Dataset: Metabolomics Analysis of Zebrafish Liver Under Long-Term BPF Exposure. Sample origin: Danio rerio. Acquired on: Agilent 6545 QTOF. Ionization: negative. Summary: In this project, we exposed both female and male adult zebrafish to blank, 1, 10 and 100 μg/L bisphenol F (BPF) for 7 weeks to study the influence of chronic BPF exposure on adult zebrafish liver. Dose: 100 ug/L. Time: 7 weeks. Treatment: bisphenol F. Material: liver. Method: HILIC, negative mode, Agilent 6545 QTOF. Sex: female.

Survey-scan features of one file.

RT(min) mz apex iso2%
1.72 325.2 1.2e3 -
1.72 97.0 6.9e2 -
1.72 242.0 6.5e2 -
1.72 198.0 5.2e2 -
1.72 239.1 5.1e2 -
1.72 892.6 3.4e2 -
1.74 166.1 8.9e3 5
1.74 113.0 1.7e3 -
1.74 820.6 9.3e2 -
1.74 533.3 4.3e2 -
1.74 241.1 4.3e2 -
1.74 205.9 4.0e2 -
1.76 249.0 1.1e5 -
1.76 114.9 4.4e3 -
1.76 297.2 7.3e2 -
1.76 381.2 4.9e2 -
1.77 125.0 4.2e3 -
1.77 228.0 1.5e3 -
1.77 183.0 1.3e3 -
1.77 87.0 1.3e3 -
1.77 238.1 6.6e2 -
1.77 114.0 5.0e2 -
1.79 116.9 3.0e3 -
1.79 237.1 2.3e3 -
1.79 333.1 8.8e2 -
1.79 97.0 8.3e2 -
1.79 241.1 4.2e2 -
1.81 556.3 3.3e4 -
1.81 582.3 4.5e3 -
1.81 524.3 3.5e3 -
1.81 480.3 3.4e3 -
1.81 540.3 2.6e3 -
1.81 580.3 2.2e3 -
1.81 584.4 1.8e3 -
1.81 628.3 1.3e3 -
1.81 409.2 9.8e2 -
1.81 150.0 4.6e2 -
1.82 514.3 2.6e4 -
1.82 617.3 8.7e3 -
1.82 619.3 6.8e3 -
1.82 547.3 2.7e3 -
1.82 101.1 2.4e3 -
1.82 568.3 2.4e3 -
1.82 599.3 1.8e3 -
1.82 129.1 4.7e2 -
1.82 171.1 4.4e2 -
1.84 91.0 1.1e4 -
1.84 121.0 8.0e3 -
1.84 113.0 2.7e3 -
1.84 157.1 5.9e2 -
1.84 93.0 5.2e2 -
1.86 157.0 1.6e3 -
1.87 134.0 1.3e3 -
1.89 134.0 2.4e3 -
1.89 89.0 1.0e3 -
1.89 81.0 4.0e2 -
1.89 161.0 4.0e2 -
1.91 280.1 6.9e2 -
1.96 339.2 3.5e2 -
1.99 272.9 4.5e2 -
1.99 256.2 3.8e2 -
2.01 115.1 6.5e2 -
2.02 127.0 1.1e3 -
2.04 234.1 7.1e2 -
2.04 177.0 4.0e2 -
2.06 145.0 6.9e3 -
2.06 92.0 6.7e2 -
2.06 143.1 6.0e2 -
2.07 498.3 7.5e2 -
2.09 336.9 5.6e2 -
2.09 85.0 5.3e2 -
2.12 194.9 1.6e3 -
2.12 283.3 1.4e3 -
2.14 175.0 9.3e2 -
2.14 87.0 7.8e2 -
2.14 208.9 5.2e2 -
2.16 111.0 3.3e3 -
2.16 237.1 9.4e2 -
2.22 175.0 1.4e3 -
2.24 173.0 2.4e3 -
2.24 111.0 1.4e3 -
2.24 83.0 1.0e3 -
2.24 256.2 3.5e2 -
2.25 103.0 1.3e3 -
2.25 227.1 1.3e3 -
2.27 185.0 2.1e3 -
2.27 210.0 8.4e2 -
2.27 85.0 7.6e2 -
2.29 113.0 7.0e2 -
2.29 137.0 4.0e2 -
2.32 103.0 2.2e3 -
2.32 100.0 1.6e3 -
2.32 186.1 5.0e2 -
2.32 123.9 3.9e2 -
2.34 73.0 1.7e3 -
2.35 163.0 8.5e2 -
2.40 115.1 5.7e2 -
2.40 97.0 5.2e2 -
2.47 154.9 5.4e2 -
2.49 235.0 1.2e3 -
2.49 143.1 6.0e2 -
2.50 115.1 6.8e2 -
2.52 195.0 7.4e2 -
2.57 405.1 2.1e3 -
2.60 236.0 1.2e3 -
2.60 273.1 5.7e2 -
2.62 147.0 8.1e2 -
2.62 406.1 4.9e2 -
2.62 468.1 3.5e2 -
2.69 115.1 7.3e2 -
2.74 104.0 5.2e3 -
2.75 329.1 4.3e2 -
2.77 187.0 1.3e3 -
2.80 117.0 1.6e3 -
2.82 266.1 8.3e2 -
2.82 149.0 4.0e2 -
2.82 312.1 3.5e2 -
2.84 134.0 4.3e3 -
2.84 101.1 4.3e2 -
2.85 221.0 2.4e3 -
2.87 89.0 1.1e3 -
2.87 143.1 5.0e2 -
2.87 395.0 4.0e2 -
2.88 263.0 6.2e2 -
2.88 340.0 3.9e2 -
2.90 129.0 5.7e2 -
2.92 166.0 5.2e3 -
2.95 91.0 7.7e2 -
2.98 143.1 5.3e2 -
3.05 235.0 4.2e2 -
3.07 210.0 3.5e3 -
3.08 196.0 3.0e3 -
3.10 166.1 2.8e3 -
3.12 115.1 6.9e2 -
3.13 89.0 4.4e3 -
3.13 272.9 3.8e2 -
3.15 237.1 6.5e2 -
3.17 111.0 3.0e3 -
3.17 103.0 6.2e2 -
3.17 279.0 4.6e2 -
3.18 243.1 6.8e2 -
3.18 97.0 4.7e2 -
3.20 89.0 9.0e3 -
3.20 619.2 5.6e2 -
3.23 586.2 4.6e2 -
3.27 89.0 9.6e3 -
3.27 143.1 5.9e2 -
3.28 375.1 6.9e3 5
3.28 549.1 1.1e3 -
3.28 325.2 5.1e2 -
3.30 392.1 4.1e2 -
3.32 218.1 3.0e3 -
3.33 143.1 4.5e2 -
3.37 117.0 5.0e2 -
3.37 101.0 4.9e2 -
3.38 135.0 7.5e2 -
3.40 145.0 2.3e3 -
3.40 351.0 6.3e2 -
3.42 73.0 1.0e3 -
3.43 177.0 2.7e3 -
3.43 169.0 1.7e3 -
3.43 160.1 9.7e2 -
3.43 127.0 9.7e2 -
3.50 190.0 3.5e2 -
3.61 152.0 4.4e4 -
3.61 101.1 4.4e2 -
3.63 403.9 4.6e2 -
3.66 326.0 1.7e3 -
3.66 80.0 4.9e2 -
3.68 154.0 1.7e3 -
3.71 171.0 6.1e2 -
3.73 143.1 5.3e2 -
3.76 89.0 6.4e2 -
3.76 336.9 5.0e2 -
3.81 87.0 3.6e2 -
3.83 169.1 7.7e2 -
3.83 154.9 4.0e2 -
3.85 338.0 5.1e2 -
3.86 173.0 1.7e3 -
3.86 149.0 4.0e2 -
3.88 258.9 4.3e2 -
3.91 164.1 2.2e3 -
4.03 169.1 1.7e3 -
4.03 283.3 7.0e2 -
4.05 178.1 9.1e3 -
4.05 116.1 3.7e3 -
4.05 134.1 3.5e2 -
4.08 162.1 1.2e3 -
4.11 384.2 8.0e2 -
4.11 160.1 6.0e2 -
4.13 130.1 6.7e3 -
4.13 135.0 3.8e3 -
4.14 267.1 5.4e3 -
4.16 160.1 8.5e2 -
4.16 144.1 4.1e2 -
4.18 191.0 3.8e2 -
4.19 158.1 7.7e2 -
4.19 202.1 5.3e2 -
4.19 264.1 4.2e2 -
4.28 320.1 7.3e2 -
